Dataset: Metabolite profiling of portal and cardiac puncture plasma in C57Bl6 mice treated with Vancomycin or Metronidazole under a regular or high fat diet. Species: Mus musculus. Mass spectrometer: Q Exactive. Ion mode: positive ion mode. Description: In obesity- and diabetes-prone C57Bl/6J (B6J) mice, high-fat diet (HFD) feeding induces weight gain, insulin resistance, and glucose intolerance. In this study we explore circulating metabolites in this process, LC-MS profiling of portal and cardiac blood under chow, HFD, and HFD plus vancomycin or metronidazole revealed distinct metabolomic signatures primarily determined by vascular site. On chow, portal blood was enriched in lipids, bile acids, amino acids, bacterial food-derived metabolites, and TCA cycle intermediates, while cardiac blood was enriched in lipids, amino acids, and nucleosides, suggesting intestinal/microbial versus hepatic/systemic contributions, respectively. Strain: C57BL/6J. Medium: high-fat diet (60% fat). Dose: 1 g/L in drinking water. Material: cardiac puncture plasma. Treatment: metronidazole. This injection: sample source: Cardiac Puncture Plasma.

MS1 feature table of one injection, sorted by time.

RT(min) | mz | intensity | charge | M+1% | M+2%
7.25 | 753.581 | 5.1e5 | 1 | 46 | -
7.25 | 751.565 | 3.1e5 | 1 | 47 | -
7.26 | 133.105 | 1.6e6 | - | - | -
7.27 | 78.171 | 2.5e5 | - | - | -
7.28 | 116.106 | 8.0e5 | - | - | -
7.28 | 123.091 | 1.0e6 | 1 | 7 | -
7.28 | 717.584 | 3.6e5 | 1 | 54 | 10
7.29 | 78.172 | 7.0e5 | - | - | -
7.30 | 78.284 | 3.5e5 | - | - | -
7.30 | 78.172 | 1.0e6 | - | - | -
7.30 | 236.163 | 2.5e5 | 1 | 16 | -
7.31 | 130.108 | 2.5e5 | - | - | -
7.31 | 78.173 | 1.0e6 | - | - | -
7.31 | 184.072 | 7.6e5 | 1 | 7 | -
7.31 | 245.221 | 3.1e5 | 1 | 16 | -
7.31 | 78.283 | 3.0e5 | - | - | -
7.31 | 741.523 | 2.2e5 | 1 | 45 | 16
7.32 | 726.052 | 2.8e5 | 1 | 22 | -
7.32 | 343.283 | 1.7e5 | 2 | 61 | -
7.32 | 780.452 | 2.3e5 | - | - | -
7.32 | 77.949 | 1.8e5 | - | - | -
7.32 | 86.096 | 8.1e5 | - | - | -
7.32 | 719.564 | 2.6e5 | 1 | 49 | -
7.33 | 98.096 | 2.5e5 | - | - | -
7.33 | 104.106 | 3.4e5 | - | - | -
7.33 | 357.233 | 2.3e5 | 2 | 33 | -
7.34 | 399.243 | 9.8e5 | 2 | 42 | -
7.34 | 158.963 | 8.0e5 | - | - | -
7.34 | 78.284 | 3.0e5 | - | - | -
7.35 | 689.553 | 1.8e6 | 1 | 45 | 10
7.35 | 146.092 | 2.5e5 | - | - | -
7.36 | 675.537 | 4.6e5 | 1 | 40 | 11
7.36 | 401.721 | 2.2e5 | 2 | 43 | -
7.36 | 723.535 | 1.7e6 | 1 | 50 | -
7.36 | 718.543 | 1.9e5 | 2 | 82 | -
7.36 | 785.407 | 1.8e5 | 1 | 39 | -
7.37 | 711.535 | 1.6e6 | 1 | 36 | 8
7.37 | 793.537 | 9.4e5 | 1 | 41 | 11
7.37 | 791.521 | 3.3e5 | 1 | 56 | -
7.37 | 779.522 | 3.2e5 | - | - | -
7.37 | 232.114 | 2.4e5 | - | - | -
7.37 | 741.545 | 1.7e5 | - | - | -
7.37 | 697.519 | 8.2e5 | 1 | 41 | 9
7.37 | 242.924 | 1.8e5 | - | - | -
7.39 | 90.972 | 4.1e5 | - | - | -
7.39 | 765.505 | 2.6e5 | - | - | -
7.40 | 771.345 | 5.3e5 | - | - | -
7.40 | 364.928 | 9.6e5 | - | - | -
7.40 | 78.094 | 3.2e5 | - | - | -
7.40 | 105.042 | 6.1e5 | - | - | -
7.40 | 703.359 | 5.5e5 | - | - | -
7.40 | 600.878 | 4.6e5 | - | - | -
7.40 | 70.540 | 3.6e5 | - | - | -
7.40 | 304.057 | 2.6e5 | - | - | -
7.40 | 70.539 | 2.1e5 | - | - | -
7.40 | 78.092 | 1.9e5 | - | - | -
7.41 | 737.352 | 6.2e5 | 1 | 13 | -
7.41 | 101.003 | 2.6e5 | - | - | -
7.41 | 635.372 | 2.6e5 | - | - | -
7.41 | 277.096 | 1.8e5 | - | - | -
7.41 | 236.070 | 1.4e6 | - | - | -
7.41 | 568.889 | 6.4e5 | - | - | -
7.41 | 296.941 | 4.1e5 | - | - | -
7.41 | 157.083 | 1.9e5 | - | - | -
7.42 | 736.851 | 2.4e6 | 1 | 10 | -
7.42 | 668.865 | 1.7e6 | 1 | 13 | -
7.42 | 202.179 | 6.4e5 | - | - | -
7.42 | 85.648 | 2.4e5 | - | - | -
7.42 | 132.002 | 1.7e6 | - | - | -
7.42 | 135.002 | 9.1e5 | - | - | -
7.42 | 704.862 | 4.2e5 | - | - | -
7.42 | 185.114 | 4.0e5 | - | - | -
7.42 | 199.989 | 2.8e5 | - | - | -
7.43 | 771.847 | 1.1e6 | 1 | 40 | -
7.43 | 432.915 | 1.0e6 | - | - | -
7.43 | 270.976 | 3.9e5 | - | - | -
7.43 | 92.980 | 5.4e5 | - | - | -
7.44 | 567.888 | 1.4e6 | - | - | -
7.44 | 160.967 | 6.0e5 | - | - | -
7.44 | 669.366 | 4.9e5 | - | - | -
7.44 | 295.940 | 9.9e5 | - | - | -
7.44 | 237.073 | 1.8e5 | - | - | -
7.45 | 158.972 | 1.7e5 | - | - | -
7.45 | 146.092 | 2.8e5 | - | - | -
7.45 | 108.987 | 1.7e5 | - | - | -
7.46 | 726.553 | 1.9e5 | - | - | -
7.47 | 630.442 | 4.7e5 | 1 | 40 | -
7.47 | 321.085 | 2.3e5 | - | - | -
7.47 | 608.461 | 2.2e5 | 1 | 48 | -
7.48 | 299.104 | 5.6e5 | 1 | 10 | -
7.48 | 145.108 | 1.3e6 | - | - | -
7.48 | 173.077 | 7.9e5 | 1 | 8 | -
7.48 | 141.000 | 2.9e5 | - | - | -
7.48 | 81.017 | 2.4e5 | - | - | -
7.49 | 217.103 | 6.4e5 | - | - | -
7.49 | 261.129 | 2.6e5 | - | - | -
7.49 | 628.426 | 2.2e5 | 1 | 33 | -
7.50 | 103.086 | 3.8e5 | - | - | -
7.50 | 145.169 | 1.7e5 | - | - | -
7.50 | 75.099 | 6.9e5 | - | - | -
